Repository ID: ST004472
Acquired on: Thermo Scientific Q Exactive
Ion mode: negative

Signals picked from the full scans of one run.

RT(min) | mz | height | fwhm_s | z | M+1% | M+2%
14.08 | 132.900 | 5.1e5 | 24 | - | - | -
14.10 | 194.906 | 1.8e7 | 7 | - | - | -
14.10 | 116.928 | 1.3e7 | 30 | - | - | -
14.10 | 134.894 | 9.9e6 | 24 | - | - | -
14.10 | 136.891 | 3.3e6 | 24 | - | - | -
14.10 | 236.953 | 3.1e6 | 7 | 1 | 2 | 2
14.10 | 195.906 | 2.9e6 | 7 | 1 | 8 | -
14.10 | 115.921 | 1.7e6 | 6 | 1 | 10 | -
14.10 | 117.929 | 1.5e6 | 28 | 1 | 8 | -
14.10 | 135.895 | 1.2e6 | 24 | 1 | 5 | 30
14.10 | 99.926 | 1.1e6 | 30 | - | - | -
14.10 | 192.911 | 9.0e5 | 7 | - | - | -
14.10 | 114.934 | 6.5e5 | 30 | - | - | -
14.10 | 196.902 | 6.1e5 | 6 | - | - | -
14.10 | 161.913 | 5.6e5 | 7 | - | - | -
14.10 | 237.953 | 4.8e5 | 7 | - | - | -
14.15 | 278.981 | 5.7e5 | 6 | - | - | -
14.18 | 284.099 | 1.0e6 | 6 | 1 | 9 | -
14.18 | 298.114 | 7.6e5 | 6 | - | - | -
14.20 | 179.056 | 4.9e6 | 9 | 1 | 6 | 1
14.20 | 239.077 | 3.8e6 | 9 | 1 | 8 | 1
14.20 | 98.972 | 7.5e5 | 23 | - | - | -
14.22 | 158.970 | 7.8e5 | 6 | - | - | -
14.25 | 158.939 | 1.1e6 | 9 | - | - | -
14.30 | 202.012 | 5.8e5 | 18 | 1 | 5 | 7
14.32 | 158.939 | 1.4e6 | 8 | - | - | -
14.32 | 353.149 | 1.2e6 | 11 | - | - | -
14.32 | 413.170 | 1.0e6 | 13 | - | - | -
14.32 | 114.980 | 9.6e5 | 23 | 1 | 2 | -
14.34 | 156.991 | 1.4e8 | 17 | 1 | 4 | 8
14.34 | 254.968 | 4.6e6 | 13 | 1 | 6 | 14
14.34 | 352.945 | 2.4e6 | 10 | 1 | 8 | 22
14.34 | 294.903 | 2.2e6 | 13 | 1 | 5 | 19
14.34 | 310.934 | 1.6e6 | 10 | 1 | 5 | 20
14.34 | 158.970 | 1.4e6 | 8 | - | - | -
14.34 | 392.880 | 8.7e5 | 11 | 1 | 7 | 27
14.34 | 408.911 | 6.4e5 | 10 | 1 | 10 | 31
14.34 | 142.975 | 6.2e5 | 17 | 1 | 11 | 9
14.34 | 137.996 | 5.7e5 | 21 | - | - | -
14.34 | 252.892 | 5.5e5 | 17 | - | - | -
14.37 | 212.957 | 5.1e5 | 13 | - | - | -
14.39 | 157.053 | 1.8e6 | 14 | 1 | 5 | -
14.41 | 276.972 | 9.0e5 | 21 | - | - | -
14.44 | 156.928 | 1.1e6 | 8 | - | - | -
14.51 | 239.016 | 2.1e6 | 34 | 1 | 6 | 9
14.68 | 94.980 | 2.2e6 | 48 | - | - | -
14.70 | 134.894 | 7.1e5 | 19 | - | - | -
14.77 | 176.983 | 4.6e5 | 13 | - | - | -
14.79 | 126.905 | 4.4e6 | 28 | - | - | -
14.79 | 146.966 | 1.2e6 | 6 | - | - | -
14.79 | 194.906 | 9.4e5 | 10 | - | - | -
14.79 | 83.025 | 8.7e5 | 143 | - | - | -
14.79 | 236.953 | 6.0e5 | 4 | - | - | -
14.79 | 262.955 | 5.2e5 | 8 | - | - | -
14.82 | 155.002 | 2.9e6 | 152 | - | - | -
14.82 | 154.062 | 1.6e6 | 26 | 1 | 7 | -
14.82 | 238.994 | 9.6e5 | 13 | - | - | -
14.82 | 196.994 | 9.5e5 | 6 | - | - | -
14.82 | 172.958 | 8.7e5 | 7 | - | - | -
14.82 | 204.970 | 8.0e5 | 8 | - | - | -
14.82 | 260.998 | 5.9e5 | 13 | 1 | 5 | -
14.82 | 278.986 | 5.6e5 | 10 | - | - | -
14.82 | 154.947 | 5.0e5 | 7 | - | - | -
14.82 | 224.165 | 4.7e5 | 8 | 1 | 16 | -
14.84 | 246.981 | 4.5e6 | 14 | 1 | 6 | 1
14.84 | 286.974 | 8.1e5 | 8 | - | - | -
14.84 | 360.989 | 6.6e5 | 12 | 1 | 12 | 8
14.86 | 119.017 | 1.0e7 | 14 | 1 | 3 | 4
14.86 | 221.030 | 7.2e5 | 7 | - | - | -
14.86 | 200.054 | 6.5e5 | 11 | - | - | -
14.86 | 120.016 | 5.8e5 | 11 | 1 | 12 | -
14.89 | 179.038 | 8.3e6 | 13 | 1 | 5 | 4
14.89 | 328.984 | 3.7e6 | 15 | 1 | 8 | -
14.89 | 320.997 | 1.8e6 | 16 | 1 | 9 | 8
14.89 | 450.980 | 8.6e5 | 14 | 1 | 13 | -
14.89 | 186.038 | 6.0e5 | 8 | - | - | -
14.91 | 403.000 | 1.7e6 | 14 | 1 | 12 | 7
14.91 | 485.003 | 1.0e6 | 18 | 1 | 16 | -
14.91 | 116.972 | 1.0e6 | 39 | - | - | -
14.91 | 567.006 | 9.9e5 | 13 | 1 | 13 | -
14.91 | 368.977 | 9.2e5 | 14 | 1 | 15 | -
14.91 | 532.982 | 9.2e5 | 19 | - | - | -
14.91 | 142.996 | 7.8e5 | 37 | - | - | -
14.91 | 140.997 | 7.3e5 | 15 | - | - | -
14.93 | 263.012 | 1.4e7 | 47 | 1 | 7 | -
14.93 | 680.958 | 7.1e5 | 16 | - | - | -
14.95 | 130.087 | 1.4e6 | 11 | - | - | -
14.95 | 696.989 | 8.5e5 | 26 | - | - | -
14.95 | 778.992 | 7.2e5 | 17 | - | - | -
14.95 | 122.022 | 6.8e5 | 27 | - | - | -
14.95 | 594.989 | 4.9e5 | 18 | - | - | -
14.98 | 410.987 | 6.3e6 | 46 | 1 | 10 | -
14.98 | 614.986 | 9.2e5 | 17 | - | - | -
14.98 | 649.009 | 5.5e5 | 20 | - | - | -
15.00 | 427.018 | 1.1e7 | 42 | 1 | 10 | 3
15.00 | 140.963 | 1.1e7 | 12 | - | - | -
15.00 | 574.993 | 9.3e6 | 39 | 1 | 13 | -
15.00 | 492.990 | 6.3e6 | 43 | - | - | -
15.00 | 509.021 | 5.6e6 | 41 | - | - | -
15.00 | 222.913 | 1.6e6 | 9 | - | - | -
